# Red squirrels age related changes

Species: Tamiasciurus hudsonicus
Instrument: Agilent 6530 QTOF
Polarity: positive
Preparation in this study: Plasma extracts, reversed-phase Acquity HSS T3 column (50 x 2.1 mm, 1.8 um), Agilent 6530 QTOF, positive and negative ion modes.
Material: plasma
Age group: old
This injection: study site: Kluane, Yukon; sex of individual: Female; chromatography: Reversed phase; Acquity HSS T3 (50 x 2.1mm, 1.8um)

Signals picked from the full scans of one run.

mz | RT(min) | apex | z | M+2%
369.352 | 25.64 | 5.9e3 | 1 | -
853.723 | 25.64 | 5.9e3 | 1 | -
101.965 | 25.64 | 5.7e3 | - | -
935.731 | 25.64 | 5.4e3 | 1 | -
142.990 | 25.64 | 4.9e3 | - | -
897.694 | 25.64 | 4.7e3 | 1 | -
847.655 | 25.64 | 3.4e3 | - | -
133.930 | 25.64 | 3.3e3 | - | -
844.607 | 25.64 | 3.3e3 | - | -
182.970 | 25.64 | 5.4e3 | - | -
159.982 | 25.64 | 5.3e3 | 1 | -
116.986 | 25.65 | 6.4e3 | - | -
169.984 | 25.65 | 5.3e3 | - | -
605.314 | 25.65 | 4.6e3 | 1 | -
426.777 | 25.65 | 4.1e3 | 2 | -
417.788 | 25.66 | 6.7e3 | 2 | -
98.962 | 25.66 | 3.4e3 | - | -
868.556 | 25.67 | 4.4e3 | 1 | 63
815.091 | 25.67 | 2.9e3 | - | -
776.560 | 25.68 | 5.4e3 | 1 | -
890.545 | 25.68 | 3.5e3 | - | -
878.578 | 25.68 | 3.2e3 | - | -
785.653 | 25.69 | 1.6e4 | - | -
754.575 | 25.69 | 1.5e4 | 1 | 18
435.285 | 25.69 | 5.1e3 | 2 | -
339.183 | 25.70 | 8.6e3 | - | -
341.180 | 25.70 | 3.6e3 | 1 | -
817.076 | 25.71 | 8.4e3 | 1 | -
799.601 | 25.71 | 7.9e3 | - | -
816.074 | 25.73 | 3.1e3 | - | -
817.574 | 25.74 | 7.0e3 | 2 | -
800.098 | 25.75 | 7.3e3 | 1 | -
746.573 | 25.76 | 7.2e3 | 1 | 16
809.087 | 25.76 | 6.1e3 | - | -
506.361 | 25.77 | 1.7e4 | 1 | 7
414.785 | 25.78 | 8.2e3 | - | -
405.790 | 25.78 | 6.5e3 | 2 | -
421.772 | 25.78 | 4.0e3 | - | -
872.570 | 25.79 | 4.0e3 | - | -
384.767 | 25.79 | 3.2e3 | 2 | -
752.556 | 25.79 | 1.4e4 | 1 | -
779.068 | 25.79 | 2.9e3 | - | -
785.639 | 25.80 | 3.6e3 | - | -
384.764 | 25.80 | 3.4e3 | 2 | -
861.615 | 25.81 | 4.2e3 | - | -
425.312 | 25.82 | 6.1e3 | 2 | -
822.626 | 25.83 | 7.3e3 | - | -
619.294 | 25.84 | 1.1e4 | - | -
868.559 | 25.84 | 6.6e3 | 1 | -
929.545 | 25.84 | 3.9e3 | 1 | -
844.616 | 25.84 | 3.0e3 | 1 | -
823.626 | 25.85 | 3.8e3 | - | -
910.549 | 25.85 | 3.8e3 | 1 | 37
689.521 | 25.85 | 3.5e3 | 1 | -
878.581 | 25.85 | 3.4e3 | 1 | -
870.560 | 25.86 | 3.8e3 | 1 | -
818.611 | 25.86 | 3.6e3 | - | -
784.599 | 25.86 | 3.3e3 | - | -
787.609 | 25.87 | 6.9e3 | - | -
780.569 | 25.89 | 3.5e3 | 1 | -
783.602 | 25.89 | 3.3e3 | - | -
685.554 | 25.89 | 2.9e3 | 1 | -
798.636 | 25.89 | 9.1e3 | 1 | -
782.585 | 25.90 | 6.4e3 | 1 | -
831.693 | 25.90 | 4.6e3 | - | -
820.619 | 25.91 | 8.7e3 | 1 | -
823.609 | 25.91 | 3.5e3 | - | -
760.608 | 25.92 | 8.3e3 | - | -
797.638 | 25.92 | 3.8e3 | - | -
848.681 | 25.93 | 7.1e3 | 1 | -
645.310 | 25.93 | 3.2e3 | 1 | -
99.969 | 25.94 | 1.5e4 | - | -
795.630 | 25.94 | 1.0e4 | - | -
826.629 | 25.94 | 4.4e3 | 1 | 32
784.588 | 25.94 | 3.2e3 | - | -
145.955 | 25.94 | 1.7e4 | 1 | -
847.682 | 25.95 | 8.3e3 | - | -
575.504 | 25.95 | 4.5e3 | 1 | -
610.541 | 25.96 | 3.5e3 | - | -
143.031 | 25.98 | 3.8e3 | - | -
426.793 | 25.99 | 1.5e4 | 2 | -
140.995 | 25.99 | 1.3e4 | - | -
620.297 | 25.99 | 5.2e3 | 1 | -
955.564 | 25.99 | 3.3e3 | 1 | 43
894.573 | 26.00 | 6.3e3 | 1 | 54
833.612 | 26.00 | 3.8e3 | - | -
98.962 | 26.01 | 3.1e3 | - | -
909.549 | 26.02 | 5.8e3 | - | -
186.981 | 26.03 | 1.5e4 | 1 | -
860.617 | 26.04 | 9.1e3 | 1 | 27
967.723 | 26.04 | 4.2e3 | 1 | -
935.733 | 26.04 | 1.6e4 | 1 | -
159.982 | 26.04 | 6.0e3 | - | -
776.611 | 26.04 | 5.1e3 | 1 | -
885.554 | 26.04 | 3.1e3 | - | -
821.641 | 26.06 | 6.6e3 | - | -
182.969 | 26.06 | 5.7e3 | - | -
173.961 | 26.07 | 7.7e3 | - | -
848.711 | 26.07 | 5.0e3 | - | -
799.663 | 26.08 | 1.9e4 | 1 | 17
101.965 | 26.09 | 6.1e3 | - | -
905.751 | 26.09 | 3.5e3 | - | -
757.567 | 26.09 | 3.4e3 | - | -
880.740 | 26.09 | 3.1e3 | - | -
214.988 | 26.09 | 2.9e3 | - | -
665.512 | 26.09 | 1.9e4 | 1 | 12
798.642 | 26.09 | 9.1e3 | - | -
937.742 | 26.09 | 6.8e3 | 1 | -
852.710 | 26.09 | 6.2e3 | - | -
142.990 | 26.09 | 5.4e3 | - | -
141.959 | 26.10 | 1.2e4 | - | -
671.574 | 26.10 | 1.2e4 | - | -
669.560 | 26.10 | 9.7e3 | - | -
174.957 | 26.10 | 7.8e3 | - | -
647.327 | 26.10 | 4.0e3 | 1 | -
930.767 | 26.10 | 3.5e3 | - | -
305.020 | 26.10 | 3.2e3 | - | -
844.616 | 26.10 | 3.1e3 | 1 | -
822.640 | 26.11 | 8.1e3 | 1 | -
727.565 | 26.11 | 5.9e3 | - | -
138.972 | 26.11 | 4.1e3 | - | -
844.626 | 26.11 | 3.3e3 | 1 | -
806.646 | 26.14 | 7.4e3 | 1 | -
169.984 | 26.14 | 6.4e3 | - | -
672.577 | 26.15 | 5.6e3 | - | -
780.584 | 26.15 | 5.6e3 | 1 | -
670.563 | 26.15 | 4.9e3 | - | -
848.723 | 26.15 | 4.7e3 | - | -
761.589 | 26.15 | 3.0e3 | 1 | -
853.726 | 26.15 | 2.0e4 | 1 | 22
851.709 | 26.15 | 9.6e3 | - | -
695.575 | 26.15 | 6.5e3 | - | -
176.953 | 26.15 | 4.8e3 | - | -
895.735 | 26.15 | 3.6e3 | - | -
728.568 | 26.15 | 3.6e3 | 1 | -
879.740 | 26.17 | 5.5e3 | - | -
923.759 | 26.17 | 3.7e3 | - | -
864.651 | 26.18 | 5.9e3 | 1 | -
758.572 | 26.19 | 5.5e3 | - | -
616.566 | 26.20 | 2.0e4 | 1 | 11
594.584 | 26.20 | 1.7e4 | 1 | 10
786.604 | 26.20 | 1.3e4 | - | -
576.573 | 26.20 | 1.0e4 | 1 | 12
603.527 | 26.20 | 5.6e3 | - | -
760.587 | 26.20 | 4.7e3 | - | -
627.537 | 26.20 | 4.4e3 | 1 | -
329.243 | 26.20 | 3.9e3 | 2 | -
155.003 | 26.20 | 3.6e3 | - | -
756.587 | 26.20 | 3.3e3 | - | -
880.745 | 26.20 | 3.2e3 | - | -
636.558 | 26.20 | 1.6e4 | 1 | 13
664.590 | 26.20 | 5.7e3 | - | -
619.532 | 26.20 | 5.5e3 | 1 | -
929.753 | 26.20 | 4.9e3 | - | -
167.010 | 26.21 | 6.0e3 | - | -
205.987 | 26.21 | 3.1e3 | - | -
601.520 | 26.22 | 1.6e4 | 1 | -
569.370 | 26.22 | 9.5e3 | 1 | 21
927.742 | 26.22 | 9.3e3 | - | -
951.732 | 26.22 | 6.0e3 | 1 | 42
877.732 | 26.22 | 5.6e3 | 1 | -
759.573 | 26.22 | 3.7e3 | - | -
908.753 | 26.22 | 3.6e3 | - | -
74.097 | 26.22 | 3.0e3 | - | -
770.606 | 26.23 | 6.5e3 | - | -
771.596 | 26.23 | 5.4e3 | - | -
875.719 | 26.23 | 4.9e3 | - | -
772.620 | 26.24 | 1.5e4 | 1 | 20
703.559 | 26.24 | 4.9e3 | - | -
623.319 | 26.24 | 3.6e3 | 1 | -
691.531 | 26.24 | 3.3e3 | - | -
900.708 | 26.25 | 1.1e4 | - | -
947.715 | 26.25 | 3.5e3 | - | -
186.997 | 26.27 | 1.5e4 | - | -
702.725 | 26.27 | 8.9e3 | - | -
773.817 | 26.27 | 7.0e3 | - | -
653.637 | 26.27 | 6.6e3 | 1 | -
182.984 | 26.27 | 5.8e3 | - | -
813.884 | 26.27 | 5.0e3 | - | -
847.906 | 26.27 | 3.9e3 | - | -
824.836 | 26.28 | 1.1e4 | - | -
730.756 | 26.28 | 9.7e3 | 1 | -
851.930 | 26.28 | 8.6e3 | - | -
815.848 | 26.28 | 6.4e3 | - | -
951.989 | 26.28 | 5.2e3 | - | -
811.822 | 26.28 | 4.1e3 | - | -
910.794 | 26.28 | 3.2e3 | - | -
752.751 | 26.28 | 3.2e3 | 1 | -
841.871 | 26.29 | 8.9e3 | 1 | -
169.995 | 26.29 | 6.2e3 | - | -
848.966 | 26.29 | 3.9e3 | - | -
623.464 | 26.29 | 3.6e3 | - | -
905.996 | 26.29 | 3.1e3 | - | -
832.872 | 26.30 | 4.6e3 | 1 | -
99.965 | 26.30 | 1.6e4 | - | -
141.964 | 26.30 | 1.2e4 | - | -
176.966 | 26.30 | 5.0e3 | - | -
173.973 | 26.31 | 7.1e3 | - | -
206.008 | 26.31 | 3.0e3 | - | -
159.991 | 26.32 | 5.9e3 | - | -
627.681 | 26.32 | 4.5e3 | - | -
855.952 | 26.32 | 4.4e3 | - | -
786.808 | 26.33 | 1.4e4 | 1 | -
141.000 | 26.33 | 1.2e4 | - | -
669.719 | 26.33 | 1.1e4 | - | -
167.021 | 26.33 | 6.2e3 | - | -
909.975 | 26.33 | 3.3e3 | - | -
904.988 | 26.33 | 2.9e3 | - | -
788.819 | 26.34 | 1.3e4 | - | -
919.982 | 26.34 | 1.0e4 | - | -
138.976 | 26.34 | 3.8e3 | - | -
909.963 | 26.34 | 3.4e3 | - | -
98.957 | 26.34 | 3.1e3 | - | -
922.252 | 26.35 | 8.1e3 | - | -
101.961 | 26.35 | 6.0e3 | - | -
909.789 | 26.35 | 5.3e3 | - | -
798.845 | 26.35 | 4.2e3 | - | -
924.011 | 26.35 | 3.8e3 | - | -
931.014 | 26.35 | 3.1e3 | - | -
637.636 | 26.36 | 7.6e3 | 1 | 17
897.001 | 26.36 | 5.8e3 | - | -
760.774 | 26.36 | 5.4e3 | - | -
759.761 | 26.36 | 4.1e3 | - | -
671.735 | 26.37 | 1.3e4 | - | -
927.989 | 26.37 | 1.0e4 | - | -
906.997 | 26.37 | 6.5e3 | - | -
879.970 | 26.37 | 5.5e3 | 1 | -
758.761 | 26.37 | 5.1e3 | - | -
133.931 | 26.37 | 4.3e3 | - | -
931.992 | 26.37 | 3.2e3 | - | -
673.746 | 26.37 | 3.0e3 | - | -
369.418 | 26.38 | 1.8e4 | - | -
174.970 | 26.38 | 7.9e3 | - | -
878.962 | 26.38 | 4.2e3 | - | -
135.928 | 26.38 | 3.0e3 | - | -
597.625 | 26.39 | 7.0e3 | 1 | 28
789.820 | 26.39 | 6.4e3 | 1 | -
155.010 | 26.39 | 3.9e3 | - | -
784.782 | 26.39 | 3.1e3 | - | -
813.866 | 26.39 | 3.0e3 | - | -
921.007 | 26.40 | 1.7e4 | - | -
695.744 | 26.40 | 9.7e3 | 1 | -
881.984 | 26.40 | 8.1e3 | 1 | 28
672.739 | 26.40 | 6.1e3 | - | -
142.995 | 26.40 | 5.0e3 | - | -
876.971 | 26.40 | 4.9e3 | - | -
913.918 | 26.40 | 4.5e3 | - | -
925.030 | 26.40 | 3.4e3 | - | -
74.088 | 26.40 | 3.0e3 | - | -
907.994 | 26.40 | 9.0e3 | 1 | -
875.945 | 26.40 | 7.3e3 | - | -
928.995 | 26.40 | 6.6e3 | 1 | -
923.017 | 26.40 | 6.0e3 | - | -
370.422 | 26.40 | 5.2e3 | 1 | -
877.961 | 26.41 | 7.0e3 | - | -
670.723 | 26.41 | 5.6e3 | - | -
186.003 | 26.42 | 3.0e3 | - | -
703.735 | 26.43 | 1.8e4 | 1 | -
895.977 | 26.43 | 3.8e3 | - | -
891.968 | 26.43 | 3.4e3 | - | -
143.035 | 26.44 | 3.6e3 | - | -
841.653 | 26.45 | 4.3e3 | - | -
913.673 | 26.45 | 4.0e3 | - | -
937.747 | 26.45 | 2.9e3 | - | -
605.316 | 26.47 | 4.6e3 | - | -
824.647 | 26.48 | 4.5e3 | - | -
862.631 | 26.48 | 4.5e3 | 1 | -
825.645 | 26.48 | 3.8e3 | 1 | -
406.796 | 26.48 | 3.7e3 | 2 | -
413.312 | 26.49 | 1.2e4 | 2 | -
882.593 | 26.49 | 7.0e3 | 1 | 33
808.588 | 26.49 | 4.0e3 | - | -
732.592 | 26.50 | 2.0e4 | 1 | 15
867.620 | 26.50 | 3.5e3 | - | -
754.574 | 26.51 | 7.0e3 | 1 | -
910.566 | 26.52 | 3.2e3 | - | -
927.990 | 26.55 | 8.6e3 | - | -
922.257 | 26.55 | 7.6e3 | - | -
812.833 | 26.55 | 6.8e3 | - | -
877.963 | 26.55 | 6.8e3 | - | -
923.016 | 26.55 | 4.0e3 | - | -
798.837 | 26.55 | 3.2e3 | - | -
923.994 | 26.55 | 3.1e3 | - | -
895.736 | 26.57 | 3.3e3 | - | -
790.635 | 26.60 | 1.9e4 | 1 | 17
812.617 | 26.61 | 1.2e4 | - | -
426.319 | 26.62 | 1.7e4 | 2 | -
908.611 | 26.62 | 9.6e3 | - | -
909.602 | 26.62 | 8.2e3 | - | -
789.650 | 26.62 | 3.1e3 | - | -
692.532 | 26.62 | 3.0e3 | 1 | -
436.306 | 26.62 | 2.9e3 | 2 | -
435.306 | 26.63 | 5.0e3 | 2 | -
832.644 | 26.63 | 3.2e3 | - | -
186.982 | 26.65 | 1.5e4 | - | -
691.530 | 26.65 | 5.4e3 | - | -
852.684 | 26.65 | 3.2e3 | - | -
185.988 | 26.66 | 3.1e3 | - | -
733.556 | 26.67 | 3.0e3 | 1 | -
142.990 | 26.69 | 5.3e3 | - | -
913.686 | 26.69 | 3.0e3 | - | -
894.737 | 26.70 | 8.1e3 | - | -
852.706 | 26.70 | 3.7e3 | - | -
921.760 | 26.70 | 7.7e3 | 1 | -
889.706 | 26.70 | 3.5e3 | - | -
925.783 | 26.70 | 3.0e3 | - | -
878.967 | 26.71 | 6.0e3 | - | -
866.673 | 26.72 | 4.5e3 | 1 | -
905.750 | 26.72 | 3.1e3 | - | -
920.758 | 26.73 | 1.2e4 | - | -
828.655 | 26.73 | 7.1e3 | 1 | 26
670.567 | 26.73 | 4.8e3 | - | -
668.581 | 26.73 | 4.3e3 | - | -
758.578 | 26.73 | 3.5e3 | - | -
895.728 | 26.73 | 3.4e3 | - | -
205.988 | 26.73 | 3.1e3 | - | -
662.606 | 26.74 | 6.2e3 | 1 | 25
640.618 | 26.74 | 6.0e3 | 1 | 17
924.786 | 26.74 | 5.0e3 | - | -
627.536 | 26.74 | 3.5e3 | - | -
927.742 | 26.75 | 1.2e4 | 1 | -
749.553 | 26.75 | 6.1e3 | - | -
214.988 | 26.76 | 3.3e3 | - | -
577.521 | 26.78 | 7.1e3 | 1 | -
923.747 | 26.78 | 4.2e3 | - | -
612.559 | 26.78 | 4.0e3 | 1 | -
750.555 | 26.78 | 3.6e3 | 1 | 21
101.965 | 26.80 | 5.9e3 | - | -
155.003 | 26.80 | 3.7e3 | - | -
886.725 | 26.80 | 3.0e3 | - | -
774.622 | 26.81 | 3.0e3 | - | -
839.649 | 26.82 | 6.7e3 | 1 | -
931.761 | 26.82 | 3.6e3 | - | -
970.776 | 26.82 | 3.2e3 | - | -
838.633 | 26.83 | 1.1e4 | - | -
824.651 | 26.83 | 3.7e3 | 1 | -
885.709 | 26.84 | 4.4e3 | - | -
824.659 | 26.84 | 3.7e3 | - | -
795.644 | 26.84 | 3.3e3 | - | -
630.581 | 26.85 | 4.7e3 | 1 | -
896.768 | 26.85 | 8.4e3 | - | -
947.709 | 26.85 | 3.2e3 | - | -
895.732 | 26.87 | 3.2e3 | - | -
140.995 | 26.88 | 1.2e4 | - | -
759.577 | 26.88 | 4.3e3 | - | -
98.962 | 26.89 | 3.1e3 | - | -
855.718 | 26.90 | 2.9e3 | - | -
721.576 | 26.90 | 1.5e4 | 1 | 19
99.969 | 26.90 | 1.4e4 | - | -
667.625 | 26.90 | 2.9e3 | - | -
919.739 | 26.91 | 1.1e4 | - | -
667.531 | 26.91 | 6.7e3 | 1 | -
688.617 | 26.91 | 4.9e3 | 1 | 47
666.634 | 26.92 | 4.4e3 | - | -
800.654 | 26.94 | 9.3e3 | 1 | 27
787.628 | 26.94 | 3.4e3 | - | -
173.962 | 26.96 | 7.2e3 | - | -
758.590 | 26.97 | 4.2e3 | - | -
924.791 | 26.99 | 5.1e3 | - | -
923.742 | 26.99 | 3.3e3 | - | -
833.707 | 26.99 | 2.9e3 | - | -
145.955 | 27.00 | 1.6e4 | - | -
839.695 | 27.00 | 6.8e3 | 1 | -
727.641 | 27.00 | 3.3e3 | - | -
850.678 | 27.00 | 3.1e3 | - | -
695.576 | 27.01 | 1.3e4 | 1 | -
174.958 | 27.01 | 8.3e3 | - | -
369.352 | 27.02 | 2.0e4 | 1 | 5
953.753 | 27.02 | 4.8e3 | 1 | -
910.743 | 27.02 | 4.7e3 | - | -
787.621 | 27.02 | 3.7e3 | - | -
726.641 | 27.04 | 5.3e3 | - | -
138.972 | 27.04 | 3.7e3 | - | -
925.777 | 27.04 | 3.5e3 | - | -
789.677 | 27.05 | 7.3e3 | 1 | -
705.572 | 27.05 | 8.5e3 | 1 | -
176.953 | 27.05 | 5.7e3 | - | -
601.341 | 27.05 | 4.2e3 | 1 | 27
851.707 | 27.05 | 4.2e3 | - | -
719.558 | 27.06 | 3.9e3 | - | -
763.180 | 27.08 | 3.5e3 | 1 | 55
339.289 | 27.08 | 3.4e3 | 1 | -
603.535 | 27.10 | 1.5e4 | 1 | 16
638.573 | 27.10 | 9.6e3 | 1 | 14
788.624 | 27.10 | 4.4e3 | - | -
949.736 | 27.10 | 3.8e3 | - | -
666.608 | 27.10 | 7.1e3 | - | -
330.250 | 27.10 | 3.4e3 | 2 | -
627.537 | 27.11 | 3.6e3 | - | -
721.574 | 27.12 | 9.4e3 | 1 | 20
693.545 | 27.12 | 4.9e3 | 1 | -
135.926 | 27.13 | 3.4e3 | - | -
420.319 | 27.17 | 4.7e3 | 1 | -
823.668 | 27.18 | 1.2e4 | 1 | 23
182.971 | 27.19 | 5.9e3 | - | -
815.698 | 27.20 | 6.5e3 | - | -
928.758 | 27.21 | 4.0e3 | - | -
816.690 | 27.22 | 4.0e3 | - | -
873.711 | 27.23 | 7.3e3 | 1 | -
891.744 | 27.25 | 7.1e3 | - | -
